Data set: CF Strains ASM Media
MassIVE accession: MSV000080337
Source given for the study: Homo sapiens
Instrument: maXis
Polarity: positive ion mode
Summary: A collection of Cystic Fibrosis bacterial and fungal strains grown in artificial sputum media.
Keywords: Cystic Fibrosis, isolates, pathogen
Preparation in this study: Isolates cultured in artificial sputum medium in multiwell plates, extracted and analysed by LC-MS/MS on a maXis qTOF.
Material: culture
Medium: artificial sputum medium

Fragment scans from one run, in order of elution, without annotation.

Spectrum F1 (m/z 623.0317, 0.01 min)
strong (>30%): 353.9552 477.9895 540.0061 558.0163 623.0280
medium (5-30%): 158.1389 245.9349 290.9303 373.9687 413.9794 415.9722 455.9808 475.9909 541.0109

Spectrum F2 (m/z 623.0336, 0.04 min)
strong (>30%): 540.0040 558.0120 623.0303
medium (5-30%): 290.0065 331.9509 354.9382 393.9856 413.9683 415.9715 424.8730 455.9889 476.0024 477.9921 478.9857

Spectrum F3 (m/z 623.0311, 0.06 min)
strong (>30%): 475.9855 477.9922 540.0079 558.0156 623.0302
medium (5-30%): 289.9501 316.9386 331.9668 371.9656 393.9818 413.9645 415.9643 456.9998 541.0126

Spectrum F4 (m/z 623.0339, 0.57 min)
strong (>30%): 415.9707 475.9987 477.9912 540.0037 558.0124 623.0312
medium (5-30%): 351.9690 393.9725 394.9710 395.9622 413.9840 414.9586 455.9854 541.0095

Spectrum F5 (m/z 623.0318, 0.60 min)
strong (>30%): 475.9940 477.9873 540.0078 558.0158 623.0331
medium (5-30%): 291.9372 351.9605 353.9583 354.1490 393.9669 411.9787 413.9766 415.9693 612.9655

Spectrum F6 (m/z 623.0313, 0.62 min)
strong (>30%): 540.0047 623.0336
medium (5-30%): 168.0020 287.9480 331.9590 349.9680 352.9407 393.9681 415.9812 455.9860 457.9793 475.9989 477.9890 558.0190

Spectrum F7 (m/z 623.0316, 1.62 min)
strong (>30%): 289.9453 477.9847 540.0074 558.0175 559.0226 623.0353
medium (5-30%): 291.9575 393.9757 413.9736 414.9578 455.9888 459.9993 475.9939 602.0285

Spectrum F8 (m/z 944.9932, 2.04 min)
strong (>30%): 107.9712 138.9019 175.0305 524.8436 591.8839 644.9983 701.6262 740.9468 760.4938 851.4856 883.4803 927.3685 928.9310 945.0045

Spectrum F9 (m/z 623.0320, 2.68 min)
strong (>30%): 393.9714 475.9921 540.0061 558.0140 623.0258
medium (5-30%): 136.0631 274.9349 324.0165 327.9680 329.9672 384.8948 415.9664 457.9831 516.8727

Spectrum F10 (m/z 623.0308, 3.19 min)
strong (>30%): 455.9852 475.9879 540.0034 541.0024 558.0153 623.0303
medium (5-30%): 143.9822 287.9454 331.9583 333.9422 373.1884 413.9738 476.1275 477.9825

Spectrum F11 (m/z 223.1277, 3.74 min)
strong (>30%): 179.0603
medium (5-30%): 101.0228 103.9062 108.0540 146.0625 152.0518 153.0388 170.0567 171.0640 178.1504 180.0711 207.0536
weak (<5%): 51.9473

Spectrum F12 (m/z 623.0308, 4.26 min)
strong (>30%): 477.9916 540.0027 558.0134 623.0329
medium (5-30%): 181.1289 292.9231 331.9547 393.9666 394.9633 413.9782 454.9119 455.9885 476.9961 541.0059

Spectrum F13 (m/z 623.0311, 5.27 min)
strong (>30%): 292.9279 331.9583 393.9737 413.9829 456.9845 457.9905 475.9872 477.9963 494.0017 540.0071 541.0074 558.0142 623.0331
medium (5-30%): 289.9419

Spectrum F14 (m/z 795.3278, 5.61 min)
strong (>30%): 409.1625
medium (5-30%): 410.1661 411.1682

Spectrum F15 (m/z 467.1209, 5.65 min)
strong (>30%): 409.1586
medium (5-30%): 105.0704 205.0860 235.0039 245.0368 247.8046 311.1301 320.9931 358.0802 395.4017 409.1119 410.1685 410.2264 411.1647

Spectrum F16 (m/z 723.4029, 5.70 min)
strong (>30%): 409.1628
medium (5-30%): 217.0318 268.9656 324.2098 337.2011 355.2532 410.1642 411.1568 411.2979 425.1327 579.9512 592.0096 632.2091 646.9182

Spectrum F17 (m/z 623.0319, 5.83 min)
strong (>30%): 352.9265 415.9724 455.9916 540.0049 558.0071 623.0291
medium (5-30%): 213.0528 242.2812 248.9792 274.9315 333.9480 393.9816 477.9965 533.6417

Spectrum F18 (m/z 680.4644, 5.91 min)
strong (>30%): 680.4594
medium (5-30%): 119.0028 167.0679 375.0221 409.1599 436.7178 449.7494 499.7265 529.2015 568.9788 600.0752 622.0241 624.8482 625.0669

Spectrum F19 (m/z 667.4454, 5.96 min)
strong (>30%): 335.1877 353.1997 354.2021 371.2111 631.4213 632.4260
medium (5-30%): 237.1079 317.1869 318.1676 319.1469 337.2386 355.2098 355.2866 372.2097

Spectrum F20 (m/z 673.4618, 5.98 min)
strong (>30%): 341.2077 359.2159
medium (5-30%): 112.1143 175.1435 255.0506 317.2062 321.0106 337.2404 342.2058 342.2644 357.1664 360.2210 360.2776 361.2287

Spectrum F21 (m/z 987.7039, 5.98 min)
strong (>30%): 359.2164
medium (5-30%): 337.2424 341.2107 357.2068 360.2191 361.2654 385.2028 401.2093 654.9868 670.8782 673.4564 675.4478 765.3746 979.5049

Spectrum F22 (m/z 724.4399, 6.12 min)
strong (>30%): 437.1933 438.1970
medium (5-30%): 439.2027 509.4203
weak (<5%): 173.0114 322.2691 421.0096 422.9779 438.7627 440.2065 623.1848

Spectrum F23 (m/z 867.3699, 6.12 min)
strong (>30%): 453.1660 454.1701
medium (5-30%): 84.0799 174.9989 231.1557 437.1906 453.2356 455.1654 456.1667 738.9731 807.0120
weak (<5%): 123.1277 156.1577 175.1120

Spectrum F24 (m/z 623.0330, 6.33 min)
strong (>30%): 540.0101 623.0325
medium (5-30%): 226.9830 291.9371 352.8184 373.9733 393.9684 395.0183 416.0647 455.9910 475.9889 477.9923 541.0005 558.0226

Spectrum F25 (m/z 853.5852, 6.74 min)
strong (>30%): 853.5818
medium (5-30%): 123.1212 233.1760 330.9810 344.1871 350.2803 524.2838 535.2598 575.4841 680.8734 700.0898 726.6722 755.0495 851.3525

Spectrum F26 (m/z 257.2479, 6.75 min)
strong (>30%): 146.0609 175.0640 186.0564 188.0712
medium (5-30%): 93.0547 94.0680 104.0520 109.1040 130.0702 133.0564 135.1049 147.0718 149.0833 214.0930

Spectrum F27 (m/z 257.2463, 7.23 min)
strong (>30%): 146.0594 147.0690 175.0632 188.0706
medium (5-30%): 59.9134 83.0894 130.0657 161.0467 186.0560 190.0948 194.0785 200.0753 203.0952 242.1483

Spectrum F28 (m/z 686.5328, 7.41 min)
strong (>30%): 319.2253 390.2982
medium (5-30%): 133.0840 170.7962 320.2335 321.2390 342.2157 372.1794 390.1624 390.3506 391.3030 392.3023 549.4891 653.3948

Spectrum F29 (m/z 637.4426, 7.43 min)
strong (>30%): 341.2077
medium (5-30%): 163.1221 195.0354 199.1011 223.2045 226.7526 319.2190 339.0949 339.1828 342.2084 342.2678 345.2465 437.1879 602.3765

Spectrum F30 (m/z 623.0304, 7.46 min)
strong (>30%): 269.9284 353.9533 357.1857 393.9703 394.9850 453.0483 457.9889 477.9966 540.0009 621.4151 623.0359
medium (5-30%): 305.2641 554.0945 607.3875

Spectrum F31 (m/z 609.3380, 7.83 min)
strong (>30%): 609.3387
medium (5-30%): 157.0808 171.0223 184.0737 207.1008 221.1926 256.1792 263.2298 310.2053 311.2690 341.1148 439.3268 528.4936 591.0820

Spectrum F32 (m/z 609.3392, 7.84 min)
strong (>30%): 609.3409
medium (5-30%): 107.0869 137.0271 184.0754 233.1487 258.8169 305.1423 309.1931 321.2352 391.0734 484.4435 490.5001 510.1565 606.7552

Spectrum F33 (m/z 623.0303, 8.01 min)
strong (>30%): 393.9753 476.0061 477.9890 540.0070 558.0134 623.0334
medium (5-30%): 184.0728 206.9691 228.9790 269.9381 322.2429 395.9791 413.9812 455.9877

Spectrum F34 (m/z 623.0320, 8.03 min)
strong (>30%): 270.9841 281.1997 377.2565 393.9706 398.9710 475.9968 477.9855 540.0112 623.0284
medium (5-30%): 159.1177 264.2683 267.2666 269.1254 457.9847

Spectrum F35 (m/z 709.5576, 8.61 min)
strong (>30%): 353.2649 379.2807
medium (5-30%): 178.1168 184.0745 265.2430 266.1275 351.2887 353.3098 354.2701 380.2880 426.7440 523.4744 707.4944 707.6372

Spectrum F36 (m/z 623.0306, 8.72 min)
strong (>30%): 95.0829 264.2681 501.1989 523.4740 623.0332
medium (5-30%): 198.8627 325.1699 344.0581 353.3082 371.1637 385.2227 393.2663 578.3350 605.5957

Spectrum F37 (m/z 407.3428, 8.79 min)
strong (>30%): 184.0742 407.3432
medium (5-30%): 80.9491 104.1089 124.9995 154.9950 170.9964 185.0803 217.1902 264.2698 288.8751 387.2544 405.1689 405.3338

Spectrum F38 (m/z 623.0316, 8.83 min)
strong (>30%): 82.0275 264.2707 283.2636 289.2196 309.1697 373.9722 475.9970 477.9966 540.0088 558.0165 623.0339
medium (5-30%): 248.9167 331.9546 381.2018

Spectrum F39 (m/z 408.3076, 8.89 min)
strong (>30%): 184.0718 264.2706
medium (5-30%): 95.0875 108.0435 109.0978 125.0026 128.1429 136.9224 171.0092 178.1236 189.0576 250.1727 265.1973 337.0296

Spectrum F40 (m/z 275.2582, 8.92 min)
strong (>30%): 147.0692 175.0645 176.0654 188.0726
medium (5-30%): 105.0377 117.0573 132.0448 146.0597 178.0467 189.0763 191.0856 202.0855 230.1112 251.8702

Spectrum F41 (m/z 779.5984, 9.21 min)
strong (>30%): 184.0743 421.2936
medium (5-30%): 185.0794 381.2960 422.2964
weak (<5%): 197.9639 313.2938 354.2126 385.2290 441.2328

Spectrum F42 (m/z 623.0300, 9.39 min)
strong (>30%): 264.2736 354.9458 475.9965 477.9994 540.0038 558.0129 623.0293
medium (5-30%): 184.0782 240.9929 282.2803 292.9263 326.1563 415.9762 492.3289

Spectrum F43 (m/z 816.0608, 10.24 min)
strong (>30%): 184.0734 634.6111
medium (5-30%): 117.0937 186.1223 200.1288 215.1393 264.2702 302.2049 633.6044 635.6071 794.4060 796.6755 797.6683 816.0608

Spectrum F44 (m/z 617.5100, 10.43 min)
strong (>30%): 134.0924 134.1108 166.1238 186.1227 202.9762 206.9662 280.3037 397.1347 423.4319 455.9763 487.4846 499.2912 614.5902 617.5132

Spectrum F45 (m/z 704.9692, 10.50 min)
strong (>30%): 184.0734
medium (5-30%): 117.0920 132.1066 157.1220 185.0767 203.1267 206.1396 287.6838 293.1966 325.7081 563.4997 564.5033 605.5547 704.9698

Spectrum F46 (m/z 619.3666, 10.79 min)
strong (>30%): 264.2680 540.0048 573.3647 619.3670
medium (5-30%): 175.1543 199.0758 207.1208 231.9151 282.2792 334.3166 341.1918 477.9890 478.9642 512.3592

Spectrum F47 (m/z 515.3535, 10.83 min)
strong (>30%): 515.3521
medium (5-30%): 112.0725 183.0308 204.9952 221.0154 257.2654 281.3002 289.7916 336.8018 355.2089 399.1742 501.4887 513.4428 513.5237

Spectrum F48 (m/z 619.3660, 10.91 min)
strong (>30%): 264.2694 313.1819 477.9920 540.0053 553.3944 573.3553 619.3607
medium (5-30%): 186.9726 230.9142 248.9168 291.9440 349.1875 553.4864 617.5350

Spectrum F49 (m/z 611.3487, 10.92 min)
strong (>30%): 313.1816 553.3916 609.3417
medium (5-30%): 262.3082 282.2835 287.1916 289.1217 314.1851 315.1842 549.3136 554.3927 568.3395 609.3817 609.4421

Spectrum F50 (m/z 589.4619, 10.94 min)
strong (>30%): 587.5525
medium (5-30%): 155.0742 156.9911 169.0188 262.2502 264.2792 309.3378 310.3119 533.3165 541.4034 574.2881 587.2123 587.4652 587.7462

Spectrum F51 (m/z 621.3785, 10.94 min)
strong (>30%): 264.2677 313.1756 477.9824 540.0061 558.0148 619.3654
medium (5-30%): 175.1517 263.1938 314.1858 369.3813 371.9569 413.9754 475.9981 554.3910

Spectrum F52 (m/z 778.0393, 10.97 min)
strong (>30%): 91.0580 184.0732 206.1523 215.1651 235.1522 319.2099 416.3371 438.9897 553.3912 637.5444 681.6007 719.0840 721.4764 774.6321

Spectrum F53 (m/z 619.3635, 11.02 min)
strong (>30%): 264.2689 475.9966 619.3633
medium (5-30%): 138.1299 180.9763 186.9616 223.1806 252.2679 260.1708 265.2749 337.2668 520.0229 550.2266 616.5667

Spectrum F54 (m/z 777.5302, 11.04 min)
strong (>30%): 151.1168 157.1171 177.1170 184.0754 200.1289 206.1392 208.8945 214.1454 226.9501 235.1582 264.1819 611.2244 678.6190 721.4839

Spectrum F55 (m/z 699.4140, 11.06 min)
strong (>30%): 699.4152
medium (5-30%): 86.0969 87.0438 184.0759 203.1293 256.1536 549.5742 569.8234 612.9850 639.4824 643.5322 644.5258 669.9284 697.5768

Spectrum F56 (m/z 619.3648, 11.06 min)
strong (>30%): 109.0999 142.9417 215.1792 252.2648 264.2738 310.2996 313.9449 314.1845 392.2341 394.9433 540.0054 577.4122 617.3909 619.3694

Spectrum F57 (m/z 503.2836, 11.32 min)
strong (>30%): 503.2838
medium (5-30%): 169.1221 187.0624 191.0281 200.0784 201.0806 227.0849 333.0385 348.1817 357.2646 457.2699 500.1760 501.4349 501.5139

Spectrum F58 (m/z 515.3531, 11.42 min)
strong (>30%): 515.3540
medium (5-30%): 151.1096 213.0966 256.2683 264.2625 274.8100 301.8182 310.3348 364.7840 369.3508 411.2621 411.2943 426.7956 469.3135

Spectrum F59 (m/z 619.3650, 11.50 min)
strong (>30%): 251.2679 353.9482 558.4870 573.3541 619.3675
medium (5-30%): 264.2758 297.2937 415.9662 429.2600 458.9566 493.9929 501.9864 561.3138 617.5158

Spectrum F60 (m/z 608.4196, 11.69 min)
strong (>30%): 608.4153
medium (5-30%): 81.0779 82.9446 117.9643 181.1155 264.2635 269.3179 282.2803 291.2481 381.3582 421.2992 496.0144 588.9089 606.5773
